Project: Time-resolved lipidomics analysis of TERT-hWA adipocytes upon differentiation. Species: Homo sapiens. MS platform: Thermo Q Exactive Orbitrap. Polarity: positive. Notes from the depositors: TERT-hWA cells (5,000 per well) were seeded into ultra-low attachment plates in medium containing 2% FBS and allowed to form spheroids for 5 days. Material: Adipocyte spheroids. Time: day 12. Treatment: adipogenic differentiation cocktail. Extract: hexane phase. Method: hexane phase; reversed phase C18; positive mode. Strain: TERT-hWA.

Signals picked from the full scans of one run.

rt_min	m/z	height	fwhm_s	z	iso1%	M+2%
32.61	787.8408	1.2e5	13	-	-	-
32.61	1032.7716	1.2e5	8	-	-	-
32.61	629.8636	1.2e5	11	-	-	-
32.61	359.2409	1.2e5	117	-	-	-
32.61	379.2497	1.2e5	16	-	-	-
32.61	261.1102	1.2e5	326	-	-	-
32.61	816.8422	1.2e5	8	-	-	-
32.61	399.3087	1.2e5	32	-	-	-
32.61	331.2099	1.2e5	11	-	-	-
32.61	762.8210	1.1e5	16	-	-	-
32.61	443.3348	1.1e5	27	-	-	-
32.61	830.8085	1.1e5	11	-	-	-
32.61	301.1624	1.1e5	58	-	-	-
32.61	1100.7583	1.0e5	8	-	-	-
32.61	261.1313	1.0e5	29	-	-	-
32.61	542.9284	1.0e5	11	-	-	-
32.61	271.1529	1.0e5	613	-	-	-
32.61	884.8305	9.3e4	11	-	-	-
32.61	313.2359	9.0e4	723	-	-	-
32.61	1168.7474	8.3e4	11	-	-	-
32.61	549.8608	8.2e4	11	-	-	-
32.61	317.1941	8.0e4	37	-	-	-
32.61	966.7841	7.9e4	13	-	-	-
32.61	269.0747	7.8e4	602	-	-	-
32.61	952.8182	7.7e4	13	-	-	-
32.61	287.1472	7.2e4	40	-	-	-
32.61	429.3194	7.1e4	24	-	-	-
32.61	1034.7710	6.8e4	13	-	-	-
32.61	271.1898	6.7e4	233	-	-	-
32.61	368.4256	6.3e4	16	-	-	-
32.61	256.0795	5.8e4	32	-	-	-
32.61	317.9026	4.7e4	11	-	-	-
32.66	310.9132	4.0e5	13	-	-	-
32.66	582.8636	3.8e5	13	-	-	-
32.66	504.8591	3.0e5	11	-	-	-
32.66	351.0998	2.3e5	24	-	-	-
32.66	778.8389	2.1e5	11	2	53	-
32.66	880.8198	1.9e5	11	-	-	-
32.66	317.1153	1.7e5	72	-	-	-
32.66	1043.3047	1.6e5	8	-	-	-
32.66	744.8452	1.6e5	11	-	-	-
32.66	914.8141	1.6e5	11	-	-	-
32.66	710.8512	1.5e5	11	2	53	-
32.66	676.8577	1.5e5	8	-	-	-
32.66	982.8025	1.4e5	11	-	-	-
32.66	773.8281	1.4e5	11	-	-	-
32.66	759.8527	1.2e5	11	-	-	-
32.66	533.3417	1.2e5	8	-	-	-
32.66	406.9531	1.1e5	11	-	-	-
32.66	474.9405	1.1e5	11	-	-	-
32.66	807.8226	1.0e5	16	-	-	-
32.66	1016.7949	1.0e5	11	-	-	-
32.66	1050.7896	9.3e4	11	-	-	-
32.66	359.2051	8.9e4	13	-	-	-
32.66	468.8913	8.9e4	11	-	-	-
32.66	332.9161	8.1e4	8	-	-	-
32.66	642.8640	6.2e4	11	-	-	-
32.70	300.8958	4.2e5	11	-	-	-
32.70	368.8831	3.6e5	11	-	-	-
32.70	436.8711	3.4e5	11	-	-	-
32.70	324.2174	3.2e5	19	-	-	-
32.70	718.8385	2.6e5	11	-	-	-
32.70	650.8512	2.6e5	13	-	-	-
32.70	812.8327	2.3e5	11	-	-	-
32.70	786.8261	2.0e5	13	-	-	-
32.70	854.8138	1.7e5	13	-	-	-
32.70	846.8267	1.6e5	11	-	-	-
32.70	922.8011	1.6e5	13	1	68	-
32.70	948.8079	1.4e5	11	-	-	-
32.70	844.7937	1.2e5	13	-	-	-
32.70	1058.7762	1.0e5	11	-	-	-
32.70	739.8353	9.8e4	13	-	-	-
32.70	841.8157	9.5e4	13	-	-	-
32.70	358.2511	8.6e4	16	-	-	-
32.70	705.8413	7.4e4	8	-	-	-
32.70	1126.7642	6.8e4	11	-	-	-
32.70	339.2394	4.8e4	11	-	-	-
32.75	271.0333	2.2e5	32	-	-	-
32.75	283.2135	7.6e4	13	-	-	-
32.75	269.1978	6.4e4	11	-	-	-
32.75	371.2159	2.9e4	11	-	-	-
32.79	314.0981	4.2e4	16	-	-	-
32.79	416.2141	1.9e4	16	-	-	-
32.79	713.8297	1.9e4	13	-	-	-
32.84	714.8210	5.2e4	13	-	-	-
32.84	357.0091	4.1e4	30	-	-	-
32.84	782.8086	3.8e4	11	-	-	-
32.84	850.7967	3.6e4	13	-	-	-
32.84	252.1602	3.5e4	30	-	-	-
32.84	918.7855	3.3e4	11	-	-	-
32.84	986.7726	2.8e4	13	-	-	-
32.84	1020.8102	2.3e4	11	-	-	-
32.84	613.8853	2.1e4	16	-	-	-
32.88	442.8708	1.0e5	19	-	-	-
32.88	306.8954	1.0e5	21	-	-	-
32.88	510.8586	8.3e4	19	-	-	-
32.88	578.8462	8.0e4	13	-	-	-
32.88	374.8830	7.6e4	21	-	-	-
32.88	355.0123	7.3e4	32	-	-	-
32.88	646.8336	5.6e4	13	-	-	-
32.88	308.8910	3.9e4	19	-	-	-
32.88	444.8659	3.8e4	16	-	-	-
32.88	512.8537	3.7e4	13	-	-	-
32.88	376.8784	2.9e4	19	-	-	-
32.88	580.8410	2.8e4	13	-	-	-
32.88	355.2873	2.8e4	46	-	-	-
32.88	359.0079	2.7e4	27	-	-	-
32.88	409.9221	2.5e4	19	-	-	-
32.88	576.8464	2.5e4	22	-	-	-
32.88	648.8282	2.2e4	13	-	-	-
32.88	546.8933	1.8e4	16	-	-	-
32.92	277.1766	2.8e4	30	-	-	-
32.92	584.8031	2.2e4	19	-	-	-
32.92	832.8220	2.0e4	19	-	-	-
32.92	439.8736	2.0e4	19	-	-	-
32.92	478.9056	1.8e4	16	-	-	-
32.92	900.8111	1.7e4	11	-	-	-
32.92	507.8613	1.5e4	16	-	-	-
32.92	720.7776	1.2e4	11	-	-	-
32.97	272.9452	1.4e5	32	1	13	14
32.97	628.8605	4.2e4	22	-	-	-
32.97	696.8473	3.5e4	22	-	-	-
32.97	764.8349	2.9e4	19	-	-	-
32.97	686.8273	2.5e4	19	-	-	-
32.97	644.8339	2.3e4	16	-	-	-
32.97	303.8980	2.1e4	22	-	-	-
32.97	754.8142	1.9e4	16	-	-	-
32.97	562.8196	1.9e4	16	-	-	-
32.97	822.8003	1.9e4	13	-	-	-
32.97	342.9298	1.8e4	24	-	-	-
32.97	890.7870	1.7e4	11	-	-	-
32.97	712.8219	1.7e4	13	-	-	-
32.97	652.7912	1.6e4	13	-	-	-
32.97	630.8068	1.4e4	16	-	-	-
32.97	371.8859	1.4e4	22	-	-	-
32.97	534.8676	1.4e4	11	-	-	-
32.97	266.1017	1.1e4	14	-	-	-
32.97	437.8756	1.0e4	11	-	-	-
33.01	560.8732	6.2e4	24	-	-	-
33.01	482.8657	4.4e4	22	-	-	-
33.01	550.8527	3.8e4	22	-	-	-
33.01	508.8589	3.0e4	24	-	-	-
33.01	618.8398	3.0e4	22	-	-	-
33.01	578.8049	3.0e4	19	-	-	-
33.01	452.8454	2.7e4	30	-	-	-
33.01	426.8436	2.7e4	24	-	-	-
33.01	380.8397	2.6e4	30	-	-	-
33.01	448.8276	2.4e4	22	-	-	-
33.01	646.7935	2.3e4	16	-	-	-
33.01	516.8157	2.1e4	24	-	-	-
33.01	494.8319	1.9e4	22	-	-	-
33.01	838.7798	1.5e4	14	-	-	-
33.01	714.7800	1.5e4	14	-	-	-
33.01	454.9138	1.1e4	16	-	-	-
33.06	492.8858	8.2e4	27	-	-	-
33.06	442.8284	5.8e4	25	-	-	-
33.06	414.8781	5.2e4	24	1	19	-
33.06	510.8167	3.8e4	24	-	-	-
33.06	440.8710	3.7e4	33	-	-	-
33.06	358.8550	3.0e4	38	-	-	-
33.06	634.8189	2.8e4	22	-	-	-
33.06	702.8054	2.5e4	19	-	-	-
33.06	312.8521	2.1e4	38	-	-	-
33.06	770.7939	1.5e4	16	-	-	-
33.06	674.8550	1.3e4	19	-	-	-
33.06	398.8918	1.3e4	30	-	-	-
33.06	360.8517	1.0e4	22	-	-	-
33.06	302.8920	1.0e4	14	-	-	-
33.06	314.8475	9.5e3	22	-	-	-
33.11	374.8404	6.8e4	30	-	-	-
33.11	346.8896	6.0e4	33	1	18	19
33.11	538.8793	2.1e4	30	-	-	-
33.11	582.8036	1.9e4	19	-	-	-
33.11	606.8673	1.6e4	25	-	-	-
33.11	556.8064	1.3e4	33	-	-	-
33.11	516.7733	1.3e4	16	-	-	-
33.11	624.7955	1.3e4	16	-	-	-
33.11	330.9040	1.2e4	30	-	-	-
33.11	390.8144	1.2e4	19	-	-	-
33.11	458.8024	1.2e4	19	-	-	-
33.11	690.8312	1.2e4	22	-	-	-
33.11	708.7635	1.1e4	19	-	-	-
33.11	718.7792	1.0e4	14	-	-	-
33.11	450.8234	9.6e3	11	-	-	-
33.11	309.8548	9.1e3	22	-	-	-
33.15	278.9018	6.8e4	49	-	-	-
33.15	566.8309	4.0e4	30	-	-	-
33.15	640.7764	1.7e4	22	-	-	-
33.15	432.7999	1.4e4	19	-	-	-
33.15	488.8216	1.4e4	11	-	-	-
33.15	680.8111	1.3e4	16	-	-	-
33.15	262.9164	9.7e3	33	-	-	-
33.15	366.8086	9.3e3	41	-	-	-
33.20	402.9037	3.8e4	52	1	26	-
33.20	470.8922	2.6e4	33	-	-	-
33.20	420.8349	2.2e4	27	-	-	-
33.20	448.7854	1.2e4	16	-	-	-
33.20	520.7730	9.2e3	38	-	-	-
33.24	352.8465	3.7e4	39	-	-	-
33.24	330.8638	3.4e4	44	-	-	-
33.24	270.9718	3.0e4	74	-	-	-
33.24	476.8491	2.5e4	44	-	-	-
33.24	280.8990	1.1e4	47	-	-	-
33.24	285.8914	1.1e4	55	-	-	-
33.24	436.8550	1.1e4	52	-	-	-
33.24	472.7957	8.8e3	28	-	-	-
33.29	578.7449	1.3e4	71	-	-	-
33.29	386.7961	1.0e4	38	-	-	-
33.29	420.9013	9.5e3	33	-	-	-
33.34	482.8049	1.4e4	41	-	-	-
33.34	258.9302	1.2e4	85	-	-	-
33.34	251.9408	1.1e4	58	-	-	-
33.34	618.7784	1.0e4	22	-	-	-
33.38	408.8605	1.9e4	41	-	-	-
33.38	702.7459	9.2e3	19	-	-	-
33.43	368.8662	1.0e4	49	-	-	-
33.43	584.7002	1.0e4	79	-	-	-
33.47	400.9304	1.4e4	58	-	-	-
33.47	634.7585	1.1e4	87	-	-	-
33.47	354.9369	1.0e4	96	-	-	-
33.47	341.9053	1.0e4	49	-	-	-
33.52	300.0251	1.3e4	60	-	-	-
33.52	606.8059	1.1e4	60	-	-	-
33.52	394.9738	1.1e4	38	-	-	-
33.57	381.8997	1.8e4	49	-	-	-
33.57	307.9550	1.6e4	58	-	-	-
33.57	622.7843	1.1e4	82	-	-	-
33.57	373.9697	9.5e3	22	-	-	-
33.66	326.9865	1.6e4	71	-	-	-
33.66	464.8755	1.1e4	33	-	-	-
33.79	403.8329	1.3e4	82	-	-	-
33.79	370.8190	9.6e3	74	-	-	-
33.79	432.8802	9.2e3	60	-	-	-
33.84	257.9333	1.1e4	85	-	-	-
33.84	371.8659	9.3e3	47	-	-	-
33.84	353.0004	9.2e3	30	-	-	-
33.88	360.9065	1.2e4	82	-	-	-
33.88	274.2384	9.5e3	101	-	-	-
33.88	484.8953	9.1e3	47	-	-	-
33.88	311.9738	8.9e3	38	-	-	-
33.93	348.9205	1.0e4	87	-	-	-
33.97	316.9292	1.5e4	90	-	-	-
33.97	496.7702	1.1e4	79	-	-	-
33.97	328.1511	1.0e4	93	-	-	-
34.02	535.3369	1.1e4	82	-	-	-
34.02	376.8212	1.1e4	87	-	-	-
34.02	463.8908	1.1e4	63	-	-	-
34.06	609.3809	8.7e3	33	-	-	-
34.16	480.8526	1.2e4	82	-	-	-
34.16	256.0875	1.1e4	98	-	-	-
34.16	316.1761	1.0e4	63	-	-	-
34.16	305.9939	9.9e3	76	-	-	-
34.16	343.2956	9.3e3	71	-	-	-
34.16	521.3283	8.7e3	60	-	-	-
34.16	341.8621	8.7e3	90	-	-	-
34.20	538.1646	9.7e3	107	-	-	-
34.20	447.2840	9.2e3	19	-	-	-
34.25	554.7962	1.1e4	63	-	-	-
34.25	384.8329	9.7e3	38	-	-	-
34.25	251.0008	8.9e3	52	-	-	-
34.29	389.1678	8.9e3	57	-	-	-
34.43	280.1912	1.1e4	27	-	-	-
34.61	258.9081	9.6e3	25	-	-	-
34.61	438.3802	8.7e3	19	-	-	-
34.65	388.3430	8.9e3	30	-	-	-
34.70	485.3597	9.8e3	52	-	-	-
